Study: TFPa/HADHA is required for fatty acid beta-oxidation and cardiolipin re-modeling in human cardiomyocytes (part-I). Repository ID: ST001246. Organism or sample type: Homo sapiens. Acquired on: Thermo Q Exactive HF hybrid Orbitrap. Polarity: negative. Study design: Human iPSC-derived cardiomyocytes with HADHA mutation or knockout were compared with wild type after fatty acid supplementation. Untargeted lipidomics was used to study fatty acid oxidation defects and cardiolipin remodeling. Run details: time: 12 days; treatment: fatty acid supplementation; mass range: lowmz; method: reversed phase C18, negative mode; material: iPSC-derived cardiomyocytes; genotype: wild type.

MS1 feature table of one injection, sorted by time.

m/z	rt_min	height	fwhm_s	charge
762.5097	4.80	5.7e5	8	1
816.5330	4.81	2.8e5	5	1
908.5648	4.81	2.1e5	5	1
764.5226	4.82	2.3e5	3	1
389.2911	4.82	1.2e5	3	-
763.5985	4.83	6.8e5	5	1
766.5392	4.83	2.8e5	4	-
749.5823	4.83	1.7e5	5	1
844.5910	4.83	1.5e5	4	-
236.9711	4.83	1.2e5	6	-
922.5803	4.84	1.9e5	5	1
799.5502	4.84	1.0e5	3	-
212.1293	4.85	7.4e5	10	1
212.0208	4.85	4.9e5	4	-
210.1442	4.85	2.5e5	5	-
210.1506	4.85	1.5e5	5	-
767.5419	4.85	1.3e5	2	-
210.3952	4.85	1.3e5	4	-
101.5099	4.85	1.2e5	4	-
568.4953	4.85	1.2e5	3	-
585.3292	4.86	5.1e5	4	1
393.2954	4.86	1.3e5	7	-
788.5224	4.87	4.7e5	3	1
145.0508	4.87	2.2e5	3	-
465.3248	4.87	1.6e5	4	-
734.5359	4.88	1.8e5	3	1
121.0283	4.88	1.4e5	4	-
744.5649	4.88	1.3e5	3	-
698.5584	4.88	1.1e5	2	-
672.4161	4.88	1.0e5	6	-
134.8935	4.89	9.1e5	3	-
758.5800	4.89	3.6e5	2	1
136.8906	4.89	2.7e5	3	-
171.1018	4.89	1.4e5	3	-
501.4165	4.90	4.0e5	4	1
487.4004	4.90	2.2e5	3	1
673.4822	4.90	2.0e5	6	-
304.2452	4.90	1.5e5	6	-
215.8996	4.90	1.3e5	6	-
208.3501	4.90	1.3e5	6	-
